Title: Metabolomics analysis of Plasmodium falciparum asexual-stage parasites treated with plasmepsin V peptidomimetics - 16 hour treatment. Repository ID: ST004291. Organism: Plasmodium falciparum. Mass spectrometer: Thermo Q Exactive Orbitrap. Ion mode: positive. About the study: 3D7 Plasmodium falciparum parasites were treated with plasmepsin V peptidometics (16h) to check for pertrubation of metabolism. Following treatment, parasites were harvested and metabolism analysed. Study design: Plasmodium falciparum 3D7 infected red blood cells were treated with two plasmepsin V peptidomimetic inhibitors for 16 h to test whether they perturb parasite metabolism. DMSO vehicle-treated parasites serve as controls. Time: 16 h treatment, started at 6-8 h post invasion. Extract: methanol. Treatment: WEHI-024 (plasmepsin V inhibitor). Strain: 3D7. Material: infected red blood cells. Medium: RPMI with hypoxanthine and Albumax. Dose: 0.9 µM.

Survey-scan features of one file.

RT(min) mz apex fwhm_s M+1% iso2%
3.36 446.845 7.0e5 211 - -
3.39 380.874 8.6e5 212 6 -
3.53 212.095 2.0e6 24 7 6
3.53 234.077 5.3e5 10 8 -
3.61 810.525 2.3e6 12 48 -
3.61 858.521 1.5e6 13 61 -
3.61 792.570 1.5e6 13 40 -
3.61 766.557 1.4e6 7 49 -
3.61 860.537 1.2e6 13 45 -
3.61 794.587 1.1e6 9 36 -
3.61 784.510 6.4e5 13 45 -
3.61 862.551 6.2e5 13 40 20
3.61 764.540 5.2e5 8 44 -
3.61 603.531 5.1e5 14 - -
3.61 771.511 4.2e5 11 - -
3.61 605.546 4.2e5 12 49 -
3.62 812.541 1.3e7 13 50 26
3.62 836.539 5.3e6 12 52 -
3.62 834.523 5.1e6 14 53 -
3.62 838.555 4.6e6 12 45 -
3.62 840.570 2.1e6 12 47 21
3.62 788.540 1.9e6 12 46 -
3.62 856.505 1.8e6 14 52 -
3.62 832.508 1.0e6 15 48 -
3.62 878.487 9.2e5 15 54 -
3.62 904.588 7.3e5 13 - -
3.62 90.282 7.3e5 13 - -
3.62 882.519 6.3e5 13 43 -
3.62 1030.799 4.5e5 11 44 -
3.62 909.544 4.1e5 10 52 -
3.64 880.502 7.3e5 16 57 -
3.64 692.520 5.5e5 11 34 20
3.65 790.555 2.9e6 12 43 -
3.65 762.523 7.1e5 13 51 -
3.65 786.525 6.0e5 10 48 -
3.65 577.516 5.4e5 12 45 -
3.70 638.570 3.6e6 7 41 -
3.70 612.554 3.5e6 8 46 11
3.70 636.554 2.6e6 8 46 -
3.70 660.554 2.0e6 8 41 -
3.70 634.539 1.9e6 8 51 -
3.70 640.584 1.9e6 8 41 8
3.70 662.569 1.4e6 6 37 -
3.70 610.539 1.4e6 8 49 -
3.70 648.627 1.0e6 10 45 -
3.70 658.540 8.8e5 7 45 -
3.70 632.524 6.8e5 8 53 -
3.70 646.612 6.1e5 14 - -
3.70 686.569 5.6e5 7 60 -
3.70 688.584 5.2e5 9 - -
3.72 768.545 1.4e6 6 - -
3.72 950.798 9.4e5 11 51 27
3.72 680.473 6.3e5 5 56 -
3.72 538.519 5.0e5 11 47 -
3.72 339.289 4.5e5 6 - -
3.72 664.583 4.3e5 6 - -
3.72 617.510 4.2e5 7 - -
3.73 779.575 5.8e5 26 - -
3.75 429.372 8.4e5 14 32 -
3.75 728.558 4.2e5 14 - -
3.76 813.615 2.1e6 20 35 -
3.76 804.548 8.9e5 17 - -
3.76 744.593 8.7e5 20 - -
3.76 776.552 8.2e5 20 59 -
3.76 765.523 5.2e5 5 - -
3.78 810.597 1.4e7 20 48 -
3.78 836.612 3.0e6 16 49 24
3.78 832.580 1.1e6 16 50 -
3.78 87.511 8.5e5 5 - -
3.78 830.564 6.6e5 9 55 -
3.78 794.564 6.2e5 13 - -
3.78 745.550 5.1e5 12 - -
3.78 770.607 4.2e5 3 - -
3.78 89.618 4.2e5 5 - -
3.78 90.178 4.2e5 5 - -
3.79 786.597 3.1e7 24 46 -
3.79 788.612 2.4e7 29 44 13
3.79 782.566 2.2e7 23 50 -
3.79 784.581 2.1e7 23 - -
3.79 808.582 1.1e7 19 47 -
3.79 806.566 6.4e6 19 47 -
3.79 834.598 2.8e6 16 55 -
3.79 752.556 2.6e6 26 - -
3.79 87.400 1.8e6 8 - -
3.79 742.532 1.3e6 13 - -
3.79 86.952 1.3e6 22 - -
3.79 87.624 1.2e6 17 - -
3.79 778.575 1.2e6 23 - -
3.79 87.176 1.2e6 20 - -
3.79 767.532 1.1e6 20 - -
3.79 794.603 9.3e5 20 - -
3.79 796.614 7.8e5 10 - -
3.79 90.066 7.8e5 16 - -
3.79 89.842 6.2e5 8 - -
3.79 754.571 6.2e5 9 - -
3.79 796.585 6.0e5 16 76 -
3.79 87.287 5.3e5 6 - -
3.81 812.611 5.4e6 20 - -
3.81 780.547 4.9e6 29 51 -
3.81 756.550 2.8e6 31 53 -
3.81 768.538 1.9e6 13 - -
3.81 750.540 1.6e6 22 48 -
3.81 748.581 8.9e5 6 - -
3.81 739.507 4.8e5 13 - -
3.81 816.640 4.2e5 13 - -
3.82 724.525 9.8e5 24 52 -
3.82 764.519 8.4e5 19 - -
3.82 798.597 7.1e5 19 - -
3.82 87.063 6.6e5 16 - -
3.82 774.537 4.7e5 9 - -
3.82 771.570 4.1e5 6 - -
3.84 740.519 2.6e6 26 47 55
3.84 775.601 1.3e6 21 - -
3.84 746.611 7.9e5 9 - -
3.85 760.582 7.8e7 29 47 15
3.85 759.570 2.1e7 25 - -
3.85 785.586 9.4e6 21 - -
3.85 732.551 3.9e6 29 - -
3.85 716.517 1.3e6 30 - -
3.85 753.560 1.1e6 26 - -
3.85 87.287 5.1e5 10 - -
3.87 720.544 1.1e6 29 37 -
3.87 738.502 8.9e5 17 - -
3.87 769.552 8.6e5 21 - -
3.87 190.144 4.3e5 24 - -
3.88 774.597 2.8e6 31 - -
3.88 718.534 2.7e6 39 - -
3.88 766.530 2.1e6 25 - -
3.88 805.552 4.9e5 10 - -
3.90 758.567 4.7e7 26 - -
3.90 734.567 1.5e7 33 45 12
3.90 763.596 3.4e6 33 18 -
3.90 772.577 1.6e6 25 47 -
3.90 744.549 1.1e6 30 - -
3.90 717.523 7.3e5 11 - -
3.90 745.597 6.8e5 6 - -
3.91 746.561 2.0e6 27 48 -
3.91 733.555 1.9e6 26 - -
3.91 87.735 5.9e5 17 - -
3.91 680.926 4.5e5 10 - -
3.93 719.538 1.2e6 36 - -
3.93 748.577 8.2e5 24 - -
3.93 754.572 6.1e5 15 - -
3.94 706.535 1.2e6 28 53 -
3.94 636.602 8.8e5 14 - -
3.94 770.560 8.4e5 17 - -
3.94 730.579 5.1e5 9 - -
3.94 710.224 5.0e5 9 - -
3.94 632.848 4.6e5 7 - -
3.94 641.509 4.4e5 6 - -
3.96 776.616 5.3e5 14 - -
3.96 685.875 4.5e5 5 - -
3.97 631.998 6.6e5 5 - -
3.97 796.618 5.0e5 17 - -
3.97 641.404 4.6e5 17 - -
3.99 654.312 1.1e6 19 - -
3.99 656.413 9.8e5 12 - -
3.99 667.419 6.5e5 16 - -
3.99 651.297 5.5e5 7 - -
3.99 675.641 5.4e5 6 - -
3.99 822.555 4.6e5 18 - -
3.99 715.225 4.3e5 12 - -
4.00 702.553 8.4e5 23 - -
4.00 641.205 8.3e5 6 - -
4.00 730.587 7.9e5 6 - -
4.00 675.757 6.1e5 6 - -
4.00 645.508 5.3e5 4 - -
4.00 724.898 5.3e5 9 - -
4.00 759.630 4.1e5 44 - -
4.02 676.425 9.7e5 15 - -
4.02 685.429 8.1e5 6 41 -
4.02 632.200 7.7e5 8 - -
4.02 666.198 7.6e5 11 - -
4.02 636.501 7.1e5 20 - -
4.02 267.171 6.5e5 16 - -
4.02 627.798 6.1e5 6 - -
4.02 651.409 5.6e5 11 - -
4.02 661.195 5.4e5 16 - -
4.02 799.667 5.0e5 46 - -
4.02 652.230 4.5e5 3 - -
4.02 626.951 4.5e5 6 - -
4.04 640.904 1.2e6 6 - -
4.04 654.212 9.4e5 10 - -
4.04 665.976 8.0e5 13 - -
4.04 685.130 7.5e5 16 - -
4.04 690.555 7.2e5 24 - -
4.04 671.923 6.9e5 6 - -
4.04 689.332 6.6e5 10 - -
4.04 664.417 6.5e5 6 - -
4.04 690.434 6.0e5 15 130 -
4.04 649.910 5.7e5 8 - -
4.04 698.238 5.6e5 13 - -
4.04 662.718 5.5e5 6 - -
4.04 700.552 5.4e5 6 - -
4.04 636.898 4.8e5 8 - -
4.04 695.212 4.7e5 13 - -
4.04 729.681 4.4e5 8 - -
4.04 725.339 4.1e5 6 - -
4.05 811.667 2.0e6 51 55 -
4.05 649.710 9.2e5 11 - -
4.05 685.539 7.9e5 17 - -
4.05 640.805 7.5e5 10 65 -
4.05 671.524 7.1e5 6 - -
4.05 729.790 7.0e5 17 - -
4.05 680.427 6.4e5 17 - -
4.05 658.914 5.4e5 12 - -
4.05 698.037 4.6e5 6 - -
4.05 780.111 4.4e5 10 - -
4.05 700.329 4.4e5 16 - -
4.05 670.756 4.2e5 13 - -
4.07 693.733 7.7e5 8 - -
4.07 645.208 7.5e5 9 - -
4.07 654.411 7.5e5 17 - -
4.07 685.650 7.4e5 12 - -
4.07 671.722 6.6e5 17 42 -
4.07 649.809 6.4e5 17 - -
4.07 710.001 6.1e5 6 131 -
4.07 646.520 5.9e5 8 - -
4.07 719.782 5.2e5 9 - -
4.07 671.202 4.9e5 5 - -
4.07 656.079 4.8e5 7 - -
4.07 632.490 4.6e5 5 - -
4.07 636.304 4.4e5 10 - -
4.07 618.993 4.4e5 7 - -
4.08 654.113 1.0e6 8 - -
4.08 640.495 8.2e5 5 89 -
4.08 676.224 7.7e5 5 - -
4.08 671.622 6.9e5 12 54 -
4.08 769.554 6.6e5 13 - -
4.08 652.319 6.0e5 5 - -
4.08 667.120 5.8e5 11 - -
4.08 690.877 5.7e5 8 - -
4.08 631.898 4.7e5 11 114 -
4.08 691.934 4.6e5 9 - -
4.08 676.324 4.2e5 14 - -
4.08 646.741 4.1e5 18 - -
4.10 645.406 7.6e5 9 - -
4.10 628.488 6.4e5 6 - -
4.10 658.714 6.4e5 11 - -
4.10 648.407 5.5e5 9 - -
4.10 813.256 5.3e5 9 - -
4.10 645.607 4.4e5 14 - -
4.10 650.110 4.3e5 6 - -
4.10 695.769 4.2e5 6 - -
4.11 658.514 8.1e5 8 - -
4.11 646.296 6.8e5 6 - -
4.11 632.304 6.4e5 13 - -
4.11 684.830 6.4e5 8 - -
4.11 627.596 6.2e5 11 - -
4.11 685.876 5.5e5 9 - -
4.11 650.011 5.5e5 5 - -
4.11 644.314 5.4e5 11 - -
4.11 632.581 5.4e5 10 - -
4.11 720.005 5.0e5 13 - -
4.11 661.082 5.0e5 6 132 -
4.11 680.983 4.8e5 6 - -
4.11 87.176 4.3e5 4 - -
4.11 736.085 4.2e5 6 - -
4.11 693.936 4.2e5 8 - -
4.11 650.207 4.1e5 11 - -
4.13 654.011 8.4e5 6 - -
4.13 684.930 7.5e5 7 - -
4.13 658.314 6.2e5 10 - -
4.13 618.890 6.1e5 6 - -
4.13 695.548 5.7e5 18 - -
4.13 663.316 4.3e5 13 - -
4.14 663.117 8.6e5 7 - -
4.14 700.439 6.7e5 7 84 -
4.14 729.588 6.7e5 29 - -
4.14 676.124 6.5e5 15 - -
4.14 623.394 4.6e5 9 - -
4.14 660.506 4.4e5 9 - -
4.14 645.707 4.3e5 12 - -
4.16 623.293 6.8e5 9 - -
4.16 689.434 6.3e5 8 - -
4.16 690.987 6.0e5 6 - -
4.16 641.103 6.0e5 11 - -
4.16 680.763 5.9e5 8 - -
4.16 664.417 5.6e5 4 - -
4.16 705.109 5.4e5 4 - -
4.16 90.409 4.4e5 46 - -
4.17 703.573 9.7e6 39 44 14
4.17 813.682 8.1e6 59 54 -
4.17 675.541 1.4e6 31 47 -
4.17 645.305 1.1e6 8 - -
4.17 658.414 8.0e5 9 - -
4.17 672.518 4.6e5 3 - -
4.19 701.557 1.2e6 29 - -
4.19 662.816 7.2e5 7 - -
4.19 662.915 6.5e5 6 - -
4.19 645.509 5.2e5 7 - -
4.19 641.628 5.2e5 10 - -
4.19 649.511 5.1e5 8 - -
4.20 725.556 1.2e6 36 - -
4.20 768.550 1.1e6 7 - -
4.20 648.227 7.9e5 6 - -
4.20 632.493 7.9e5 8 - -
4.20 663.017 6.5e5 23 - -
4.20 667.220 5.9e5 22 - -
4.20 661.305 5.3e5 12 - -
4.20 663.217 5.1e5 4 - -
4.20 641.305 4.1e5 7 - -
4.22 338.341 1.2e6 63 - -
4.22 636.401 1.1e6 14 - -
4.22 717.587 4.4e5 11 - -
4.23 731.605 1.4e6 43 43 -
4.23 667.620 5.6e5 8 - -
4.25 785.652 1.3e6 50 - -
4.25 689.558 9.1e5 30 - -
4.25 450.357 5.9e5 18 - -
4.25 726.557 5.9e5 32 - -
4.25 671.822 5.0e5 6 - -
4.28 224.185 7.7e5 13 - -
4.28 552.402 4.9e5 18 - -
4.30 428.373 9.3e6 20 30 -
4.30 426.357 8.4e6 18 28 -
4.30 207.159 1.5e6 13 - -
4.34 194.081 6.1e5 13 - -
4.34 448.341 4.2e5 18 - -
4.36 841.712 4.0e5 72 - -
4.37 524.370 6.7e6 19 31 6
4.37 424.341 1.6e6 18 29 -
4.37 254.102 6.2e5 8 - -
4.37 430.378 4.8e5 21 - -
4.39 815.696 3.2e6 155 - -
4.39 787.667 1.7e6 81 - -
4.39 522.355 1.7e6 18 43 -
4.39 546.353 1.5e6 19 28 -
4.39 414.357 9.4e5 19 37 -
4.39 520.339 6.9e5 16 32 -
4.39 510.355 6.0e5 14 42 -
4.39 544.338 4.5e5 18 - -
4.40 400.341 9.7e6 18 26 5
4.40 86.952 4.1e5 12 - -
4.42 817.706 4.3e5 81 - -
4.43 466.328 5.3e5 15 - -
4.43 87.400 4.9e5 22 - -
4.45 518.321 1.3e6 15 35 -
4.45 480.344 5.6e5 15 - -
4.45 386.326 4.2e5 12 - -
4.45 730.583 4.1e5 6 - -
4.47 496.339 6.1e6 15 27 6
4.47 398.326 4.5e5 14 - -
4.48 816.702 1.5e6 158 - -
4.48 315.133 7.0e5 10 28 -
4.50 788.666 6.0e5 33 36 -
4.50 372.310 4.7e5 12 19 -
4.57 801.681 4.5e5 57 - -
4.60 837.681 6.3e5 22 50 -
4.60 256.117 5.8e5 5 - -
4.60 166.086 4.5e5 28 - -
4.62 340.259 2.5e7 6 45 -
4.62 679.510 7.9e6 6 41 9
4.62 351.250 6.7e6 6 44 -
4.62 701.491 2.4e6 6 41 10
4.62 242.102 2.2e6 5 14 -
4.62 835.665 1.2e6 29 - -
4.62 696.537 1.1e6 6 45 -
4.62 276.727 5.7e5 6 - -
4.62 272.112 4.5e5 5 - -
4.63 453.343 4.3e7 5 27 4
4.63 475.325 1.2e7 4 26 5
4.63 470.369 8.4e6 5 28 5
4.63 361.138 2.7e6 4 22 -
4.63 300.202 2.3e6 4 - -
4.63 217.106 1.6e6 5 - -
4.63 257.099 1.5e6 4 - -
4.63 252.144 1.4e6 3 - -
4.63 172.133 1.3e6 7 - -
4.63 258.096 1.1e6 4 - -
4.63 235.117 8.9e5 4 - -
4.63 244.118 8.6e5 4 - -
4.63 599.401 8.6e5 3 - -
4.63 344.227 8.1e5 5 - -
4.63 362.241 6.9e5 5 47 -
4.63 375.154 6.9e5 5 - -
4.63 413.288 6.1e5 4 - -
4.63 283.175 5.1e5 4 - -
4.63 305.156 4.6e5 3 - -
4.63 232.118 4.5e5 5 - -
4.65 227.175 1.8e7 12 13 -
4.65 373.232 3.2e6 5 22 -
4.65 239.149 1.3e6 4 - -
4.65 462.348 1.1e6 5 57 -
4.65 393.165 9.9e5 4 - -
4.65 256.175 8.1e5 4 - -
4.65 261.131 6.5e5 4 - -
4.65 198.076 6.1e5 5 - -
4.65 395.215 6.0e5 4 - -
4.65 530.282 4.1e5 4 - -
4.66 249.157 8.3e5 12 8 -
4.66 195.122 7.1e5 18 8 -
4.68 318.899 1.8e6 139 - -
4.69 360.255 4.2e5 8 37 -
4.71 694.846 5.6e5 170 - -
4.73 212.095 4.7e6 62 8 5
4.73 296.918 1.7e6 165 - -
4.73 349.264 1.7e6 12 45 -
4.73 234.077 1.1e6 24 - -
4.73 252.928 8.2e5 157 - -
